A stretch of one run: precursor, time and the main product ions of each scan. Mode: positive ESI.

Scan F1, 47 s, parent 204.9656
(97.0995; 49),
(116.9847; 75),
(131.9742; 113),
(132.1022; 50),
(137.1301; 89),
(144.0805; 234),
(146.0578; 374),
(146.9603; 53),
(154.9984; 102),
(170.0564; 138),
(188.0690; 999),
(189.0503; 40),
(204.9664; 53)

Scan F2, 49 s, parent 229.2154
(103.0811; 244),
(138.0899; 101),
(163.9374; 99),
(183.1091; 49),
(183.1792; 159),
(209.1413; 140),
(229.2123; 999)

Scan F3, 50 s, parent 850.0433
(157.0851; 38),
(233.0030; 43),
(236.9522; 38),
(245.9414; 59),
(248.9219; 46),
(250.9127; 36),
(270.9103; 31),
(329.9541; 41),
(357.2032; 36),
(359.0268; 35),
(373.9834; 45),
(391.9431; 31),
(543.9562; 76),
(621.4572; 42),
(637.0134; 31),
(666.0587; 33),
(675.9749; 188),
(808.0018; 999),
(809.0023; 133),
(810.0049; 76),
(814.7440; 36),
(850.0446; 248)

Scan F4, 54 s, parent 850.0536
(206.0974; 63),
(236.9590; 51),
(266.0165; 81),
(300.8297; 49),
(317.9437; 81),
(319.9401; 77),
(339.9421; 68),
(343.9355; 53),
(344.9310; 54),
(368.9831; 50),
(431.9394; 137),
(459.0558; 50),
(482.0013; 44),
(563.9790; 58),
(564.9456; 53),
(569.9865; 45),
(583.9836; 122),
(675.9869; 165),
(707.0173; 45),
(808.0009; 999),
(809.0038; 350),
(850.0558; 461)

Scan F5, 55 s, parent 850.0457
(156.9856; 49),
(245.9418; 44),
(277.9595; 47),
(296.9722; 46),
(304.9213; 39),
(329.9778; 48),
(411.9482; 38),
(432.9293; 93),
(440.0072; 82),
(461.0033; 57),
(543.9589; 44),
(564.9702; 53),
(580.9639; 46),
(583.9843; 42),
(588.4996; 38),
(655.9451; 56),
(675.9748; 250),
(696.0214; 56),
(807.9962; 999),
(808.9864; 154),
(810.0535; 46),
(850.0422; 303)

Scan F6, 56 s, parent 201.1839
(85.1014; 273),
(117.0924; 224),
(177.9715; 156),
(178.9729; 247),
(201.1813; 999)

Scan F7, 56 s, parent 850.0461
(228.9140; 40),
(246.9236; 46),
(248.9154; 70),
(266.9279; 45),
(297.9279; 53),
(304.9308; 39),
(319.9351; 63),
(330.9682; 48),
(359.1678; 44),
(359.9454; 41),
(391.9390; 71),
(394.1862; 39),
(411.9583; 83),
(431.9474; 50),
(449.9684; 43),
(451.9489; 47),
(543.9595; 54),
(583.9628; 41),
(675.9873; 108),
(808.0012; 999),
(809.0049; 188),
(850.0433; 287)

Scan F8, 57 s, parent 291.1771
(144.0764; 70),
(157.0812; 999),
(158.0879; 194),
(174.9541; 133),
(213.0443; 68),
(238.9320; 136),
(247.0470; 55),
(250.9747; 106),
(261.2176; 90),
(267.9943; 45),
(275.2506; 78),
(289.1335; 123)

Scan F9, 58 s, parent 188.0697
(109.1008; 134),
(117.0689; 147),
(118.0650; 156),
(129.0490; 145),
(130.0492; 177),
(141.0891; 96),
(144.0741; 156),
(146.0542; 106),
(162.0052; 117),
(177.9732; 106),
(188.0682; 999)

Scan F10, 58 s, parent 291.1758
(127.1124; 115),
(131.0465; 99),
(139.0381; 80),
(147.0430; 80),
(157.0841; 999),
(158.0883; 110),
(160.0601; 101),
(161.0667; 74),
(207.0649; 78),
(230.1177; 94),
(265.0588; 154),
(269.0801; 57)

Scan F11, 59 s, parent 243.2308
(111.1192; 263),
(112.1230; 999),
(115.0830; 971),
(125.0926; 194),
(167.1074; 943),
(183.1819; 777),
(198.0182; 777),
(207.0275; 444)

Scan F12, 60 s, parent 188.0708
(109.1035; 280),
(111.0804; 249),
(146.0599; 197),
(171.0791; 99),
(179.0210; 182),
(188.0728; 999)

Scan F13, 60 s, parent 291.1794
(123.0495; 153),
(139.0359; 88),
(157.0849; 999),
(158.1147; 120),
(191.0769; 88),
(207.0645; 108),
(207.9816; 71),
(219.0553; 114),
(249.1913; 116),
(271.2277; 116),
(273.1047; 63)

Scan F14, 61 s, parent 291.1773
(95.0864; 63),
(109.0977; 94),
(157.0821; 999),
(158.0849; 160),
(178.0966; 116),
(227.0440; 77),
(245.1088; 61),
(250.9567; 52),
(255.2107; 22)

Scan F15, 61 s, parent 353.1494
(157.0794; 202),
(158.0882; 97),
(173.0473; 149),
(173.0741; 113),
(180.0294; 108),
(189.0450; 177),
(191.0606; 166),
(219.0522; 999),
(237.0627; 473),
(238.0689; 116),
(243.1201; 111),
(303.1780; 53),
(307.1475; 147),
(310.0256; 219),
(311.1637; 232),
(345.1023; 94),
(351.1923; 307),
(351.2601; 97),
(351.3029; 141)

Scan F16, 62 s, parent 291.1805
(139.0384; 140),
(157.0822; 999),
(158.0891; 123),
(159.0843; 54),
(179.0717; 40),
(208.0640; 41),
(229.2084; 44),
(243.1559; 60),
(273.1343; 33),
(289.1215; 91)

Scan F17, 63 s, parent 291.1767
(133.1052; 186),
(133.9684; 104),
(139.0352; 104),
(157.0831; 999),
(207.0628; 131),
(233.1005; 80),
(257.1865; 86),
(273.0715; 102),
(289.1737; 80)

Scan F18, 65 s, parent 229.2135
(89.0602; 154),
(94.0744; 152),
(97.1001; 303),
(116.0704; 160),
(136.1165; 118),
(145.9309; 154),
(163.0765; 149),
(183.1070; 143),
(188.9174; 194),
(189.0147; 146),
(213.0831; 146),
(229.2160; 999)

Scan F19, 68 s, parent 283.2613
(95.0902; 425),
(97.1015; 389),
(111.1183; 203),
(121.0992; 294),
(129.0913; 375),
(149.1336; 226),
(164.1469; 244),
(175.0089; 149),
(199.1823; 118),
(211.1717; 326),
(219.2076; 280),
(220.2198; 289),
(225.2245; 448),
(237.2274; 267),
(241.2193; 181),
(243.2356; 999),
(247.2381; 244),
(257.2449; 249),
(266.2558; 217),
(273.1016; 362)

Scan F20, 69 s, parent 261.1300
(86.0932; 246),
(198.1161; 786),
(199.1193; 917),
(207.0272; 769),
(242.2169; 999)

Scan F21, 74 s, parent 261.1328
(195.1437; 360),
(198.1228; 294),
(240.0929; 233),
(243.2026; 229),
(243.2259; 476),
(245.2334; 145),
(261.1317; 999)

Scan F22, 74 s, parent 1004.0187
(84.0778; 140),
(184.1101; 103),
(249.9571; 111),
(263.1951; 74),
(291.0824; 84),
(360.9769; 92),
(477.3041; 121),
(491.8268; 82),
(536.3808; 88),
(547.4025; 80),
(558.0291; 78),
(587.9673; 117),
(640.3903; 96),
(686.6516; 84),
(750.8488; 148),
(872.0391; 115),
(874.0685; 86),
(880.5082; 76),
(922.0443; 115),
(943.6666; 78),
(943.9991; 999),
(945.0054; 168)

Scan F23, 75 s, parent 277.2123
(97.0549; 123),
(166.0841; 999),
(177.0519; 227),
(195.1385; 509),
(216.9754; 355),
(235.0191; 300),
(275.1146; 110),
(275.3113; 80)

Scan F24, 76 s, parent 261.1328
(86.0975; 422),
(130.9989; 281),
(144.1088; 341),
(159.0919; 321),
(220.0622; 261),
(243.1442; 261),
(243.1906; 131),
(243.2272; 999),
(244.1151; 266)

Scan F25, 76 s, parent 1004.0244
(157.0870; 134),
(305.1136; 113),
(327.2226; 117),
(397.8953; 80),
(452.1520; 167),
(460.1635; 50),
(502.1567; 102),
(505.3652; 80),
(564.4326; 74),
(640.0112; 72),
(703.1468; 82),
(733.9372; 95),
(769.9468; 63),
(779.4497; 108),
(829.9565; 89),
(848.9327; 111),
(866.3790; 104),
(899.7030; 89),
(944.0000; 999),
(944.1538; 158),
(944.9919; 360),
(946.0271; 145)

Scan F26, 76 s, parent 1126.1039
(188.0730; 549),
(189.0699; 85),
(190.0777; 166),
(204.0665; 76),
(205.0482; 85),
(205.0972; 999),
(206.0963; 249),
(207.1022; 88),
(339.9478; 50),
(427.1139; 55),
(529.0150; 34),
(536.6723; 61),
(554.9956; 94),
(677.9731; 50),
(731.8636; 43),
(789.9988; 90),
(915.4180; 33),
(922.0266; 228),
(923.0062; 99),
(924.8131; 50),
(943.9838; 59),
(1014.4982; 125)

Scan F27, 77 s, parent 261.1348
(86.0926; 999),
(243.1273; 522),
(243.2251; 701),
(245.2310; 507),
(256.9552; 522)

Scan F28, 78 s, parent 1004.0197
(157.0811; 183),
(158.0827; 97),
(205.0961; 97),
(309.1729; 55),
(377.8866; 142),
(409.8689; 53),
(503.2795; 43),
(513.1523; 51),
(537.1420; 90),
(707.1842; 60),
(737.2924; 43),
(768.1307; 61),
(779.2988; 94),
(828.1320; 106),
(845.9570; 60),
(906.7799; 39),
(944.0032; 999),
(944.9971; 285),
(945.0632; 75),
(946.0051; 178),
(984.9883; 63)

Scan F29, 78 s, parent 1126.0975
(160.0748; 57),
(188.0707; 379),
(189.0712; 45),
(205.0955; 999),
(205.1589; 22),
(206.1002; 169),
(517.9349; 39),
(560.9239; 50),
(564.0015; 35),
(675.9774; 33),
(922.0117; 252),
(922.9941; 63),
(923.0397; 29),
(944.0046; 52),
(963.0468; 57)

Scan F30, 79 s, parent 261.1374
(130.0498; 145),
(201.1605; 207),
(205.2233; 48),
(227.0936; 167),
(238.1362; 97),
(245.9958; 110),
(261.1360; 999)

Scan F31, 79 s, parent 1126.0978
(146.0623; 24),
(188.0244; 31),
(188.0709; 300),
(189.0746; 74),
(205.0977; 999),
(206.0973; 135),
(207.0993; 36),
(209.0879; 42),
(453.9429; 22),
(639.2913; 30),
(773.3662; 22),
(922.0159; 312),
(923.0231; 60),
(924.0099; 33)

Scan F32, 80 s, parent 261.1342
(109.0960; 239),
(183.1382; 214),
(261.1370; 999)

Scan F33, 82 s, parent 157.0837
(99.0033; 158),
(106.9945; 105),
(138.0867; 36),
(157.0836; 999)

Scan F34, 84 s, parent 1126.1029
(146.0587; 27),
(188.0705; 338),
(189.0714; 52),
(190.0793; 54),
(204.8817; 23),
(205.0964; 999),
(206.0998; 134),
(207.0994; 44),
(249.0647; 46),
(779.0731; 25),
(789.9775; 21),
(922.0120; 298),
(923.0194; 132),
(926.6934; 22),
(1094.9667; 21)

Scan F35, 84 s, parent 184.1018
(93.0679; 370),
(97.9660; 281),
(109.1010; 365),
(113.9645; 617),
(131.9681; 196),
(149.9788; 421),
(159.9726; 999),
(165.0509; 258),
(184.1027; 488)

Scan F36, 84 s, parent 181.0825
(97.9687; 448),
(139.1424; 376),
(159.9651; 392),
(181.0816; 999)

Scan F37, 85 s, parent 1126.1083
(188.0706; 710),
(189.0759; 197),
(205.0957; 999),
(206.0992; 285),
(213.7585; 66),
(288.8651; 50),
(341.9386; 90),
(430.1102; 55),
(453.9581; 51),
(502.1736; 40),
(646.8351; 39),
(677.9537; 65),
(769.7189; 40),
(789.9917; 89),
(808.0186; 37),
(862.7526; 60),
(921.9977; 454),
(923.0084; 86),
(943.9228; 64),
(944.0445; 53),
(951.0139; 38),
(1086.7007; 53)

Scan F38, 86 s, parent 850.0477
(241.9599; 42),
(245.9455; 84),
(256.0013; 52),
(317.9433; 43),
(319.9296; 44),
(339.9479; 42),
(357.9510; 42),
(441.9960; 45),
(451.9525; 59),
(543.9495; 65),
(563.9825; 77),
(568.9398; 46),
(583.9918; 44),
(584.1783; 54),
(605.5116; 42),
(655.9915; 82),
(675.9763; 84),
(696.0089; 51),
(808.0048; 999),
(809.0130; 363),
(834.0296; 42),
(850.0504; 263)

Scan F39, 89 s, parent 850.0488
(169.9987; 57),
(215.9776; 51),
(227.9248; 92),
(259.9424; 65),
(299.9328; 103),
(317.9247; 49),
(319.9187; 60),
(320.9105; 48),
(320.9755; 65),
(344.9401; 55),
(359.0255; 52),
(368.9717; 70),
(431.9472; 111),
(462.0114; 48),
(523.9579; 42),
(543.9662; 90),
(563.9621; 51),
(675.9835; 180),
(696.0053; 55),
(808.0064; 999),
(809.0021; 297),
(850.0541; 458)

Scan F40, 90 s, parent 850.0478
(175.9970; 44),
(214.9232; 29),
(236.9576; 40),
(315.9346; 27),
(337.9441; 53),
(359.9359; 29),
(391.1292; 27),
(394.2367; 36),
(411.9372; 33),
(429.9569; 44),
(432.0943; 42),
(452.9383; 45),
(532.1113; 26),
(563.9669; 84),
(572.4078; 27),
(583.9648; 39),
(655.9831; 29),
(675.9725; 61),
(807.9979; 999),
(808.9938; 133),
(809.0506; 94),
(850.0427; 477)

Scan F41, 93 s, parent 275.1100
(217.1057; 107),
(257.2543; 104),
(275.1103; 999)

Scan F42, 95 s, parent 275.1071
(97.0646; 131),
(183.1093; 122),
(188.0552; 120),
(205.0924; 102),
(217.0938; 108),
(232.9744; 106),
(233.0747; 115),
(257.2321; 115),
(259.0764; 104),
(275.1097; 999)

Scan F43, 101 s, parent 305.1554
(137.8610; 54),
(151.0462; 158),
(157.0921; 202),
(181.0326; 244),
(201.1915; 149),
(208.8762; 143),
(246.0660; 101),
(274.1327; 193),
(303.1485; 110),
(303.2322; 181),
(305.1577; 999)

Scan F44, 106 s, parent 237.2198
(95.0865; 999),
(133.0858; 871),
(135.1201; 699),
(170.0612; 842)

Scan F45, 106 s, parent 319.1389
(259.0033; 494),
(259.0735; 999),
(259.1143; 764),
(261.1148; 606),
(262.0107; 146),
(265.1414; 595),
(289.1717; 460),
(291.0724; 427),
(297.1272; 696),
(300.1345; 887),
(303.2516; 382),
(317.1465; 359)

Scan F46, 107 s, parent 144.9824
(121.9662; 999),
(128.0687; 127),
(144.9812; 585)

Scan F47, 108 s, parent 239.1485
(89.0627; 151),
(95.0853; 125),
(109.1036; 100),
(121.0391; 76),
(123.1185; 94),
(133.0872; 361),
(133.1525; 26),
(135.1189; 175),
(157.1272; 109),
(163.0735; 88),
(179.0656; 94),
(195.1200; 199),
(220.2081; 103),
(221.0390; 90),
(223.2053; 188),
(239.1523; 999)

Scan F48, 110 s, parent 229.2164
(93.0700; 161),
(167.0707; 174),
(181.9442; 218),
(193.1868; 153),
(204.9760; 170),
(210.1184; 159),
(213.0060; 254),
(227.0242; 180),
(229.2182; 999)

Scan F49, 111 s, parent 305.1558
(107.0862; 56),
(111.1137; 126),
(118.0875; 101),
(138.0728; 107),
(183.1035; 84),
(213.0495; 30),
(266.2278; 48),
(267.1597; 52),
(271.1823; 66),
(287.1733; 81),
(303.1128; 91),
(303.1805; 65),
(303.2296; 40),
(305.1531; 999)

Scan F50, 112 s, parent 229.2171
(95.0841; 438),
(99.9888; 457),
(103.0724; 307),
(117.0896; 588),
(121.0914; 927),
(127.8719; 144),
(131.1058; 359),
(163.1463; 438),
(193.1813; 353),
(204.9630; 999),
(211.1257; 124)

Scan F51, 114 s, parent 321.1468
(97.1030; 114),
(109.0612; 95),
(199.1311; 61),
(241.1520; 153),
(254.1064; 32),
(280.1725; 101),
(293.0646; 84),
(299.1185; 89),
(301.1711; 34),
(303.1425; 462),
(303.1869; 78),
(319.1369; 324),
(321.1452; 999)

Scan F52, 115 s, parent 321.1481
(151.1320; 37),
(161.0200; 79),
(197.1509; 26),
(207.0587; 112),
(229.2149; 142),
(245.0631; 59),
(279.1091; 97),
(296.0414; 126),
(300.1394; 144),
(303.1451; 170),
(304.1425; 162),
(317.8672; 22),
(319.1332; 723),
(321.1478; 999)

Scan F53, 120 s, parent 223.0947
(95.0848; 207),
(205.1955; 171),
(217.0754; 183),
(223.0918; 999)

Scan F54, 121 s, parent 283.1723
(89.0577; 549),
(98.0658; 223),
(107.0831; 227),
(129.1051; 334),
(134.0931; 154),
(139.1106; 364),
(177.1059; 296),
(186.1478; 210),
(195.1259; 399),
(202.1261; 180),
(207.0647; 219),
(207.1695; 159),
(219.2054; 219),
(243.2320; 214),
(246.2333; 167),
(248.2437; 180),
(259.1294; 373),
(264.0747; 249),
(265.1689; 292),
(265.2523; 403),
(266.2569; 240),
(283.1708; 999)

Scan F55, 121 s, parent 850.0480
(248.9221; 73),
(258.9587; 68),
(291.9464; 83),
(317.9341; 59),
(319.9320; 196),
(322.9324; 59),
(340.2279; 59),
(391.9381; 88),
(451.9467; 73),
(454.9558; 84),
(500.9941; 57),
(543.9618; 55),
(557.2488; 61),
(563.9709; 102),
(583.9882; 73),
(675.9823; 195),
(677.0043; 63),
(808.0021; 999),
(809.0093; 159),
(809.0726; 68),
(810.0135; 89),
(850.0481; 479)

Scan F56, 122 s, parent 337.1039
(125.0807; 90),
(273.1278; 58),
(290.1703; 68),
(295.1323; 71),
(303.1190; 61),
(313.1487; 100),
(315.1437; 52),
(333.1694; 84),
(335.1871; 90),
(335.2023; 128),
(337.1087; 999)

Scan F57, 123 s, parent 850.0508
(164.9595; 41),
(175.9874; 42),
(185.9479; 44),
(223.9297; 39),
(245.9245; 53),
(299.9288; 60),
(299.9579; 62),
(366.9480; 44),
(388.9866; 36),
(403.9595; 39),
(451.9689; 34),
(484.2805; 35),
(518.0829; 40),
(523.9570; 56),
(543.9534; 47),
(563.9626; 53),
(576.2468; 37),
(675.9855; 140),
(808.0050; 999),
(809.0123; 222),
(809.9978; 71),
(850.0522; 349)

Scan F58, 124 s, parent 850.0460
(155.0009; 49),
(161.0342; 42),
(227.9367; 43),
(235.9596; 55),
(245.9344; 69),
(248.9096; 42),
(251.1178; 43),
(262.0168; 50),
(286.0127; 50),
(292.9207; 90),
(296.9787; 49),
(319.9312; 95),
(523.9431; 55),
(597.2534; 51),
(635.9699; 87),
(655.9815; 51),
(675.9840; 209),
(676.9799; 46),
(693.9889; 77),
(808.0018; 999),
(809.0029; 274),
(850.0466; 487)

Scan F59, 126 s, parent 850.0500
(154.9911; 44),
(175.9786; 45),
(196.9859; 42),
(245.9263; 48),
(248.9183; 48),
(267.0119; 96),
(287.9720; 48),
(287.9970; 45),
(299.9415; 47),
(319.9522; 68),
(341.9174; 60),
(371.9859; 52),
(388.9835; 51),
(423.2623; 43),
(431.9412; 43),
(451.9465; 76),
(563.9624; 102),
(655.9765; 99),
(675.9752; 126),
(808.0037; 999),
(808.9948; 162),
(850.0417; 256)

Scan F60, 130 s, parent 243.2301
(85.1026; 491),
(86.0955; 219),
(103.0799; 293),
(110.0944; 134),
(114.0996; 297),
(143.1061; 272),
(160.0989; 215),
(167.1079; 169),
(181.0449; 219),
(181.1581; 208),
(183.1707; 109),
(183.1909; 53),
(197.1225; 117),
(202.1911; 194),
(219.1924; 215),
(243.2290; 999)

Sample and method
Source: Homo sapiens
Acquired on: maXis
Preparation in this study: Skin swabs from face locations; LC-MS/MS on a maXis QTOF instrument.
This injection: time: day 14, 84 hours after use; treatment: Colgate facial cleanser; material: facial skin swab
Title: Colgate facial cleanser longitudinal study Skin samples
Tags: Facial cleanser, skin, temporal
Accession: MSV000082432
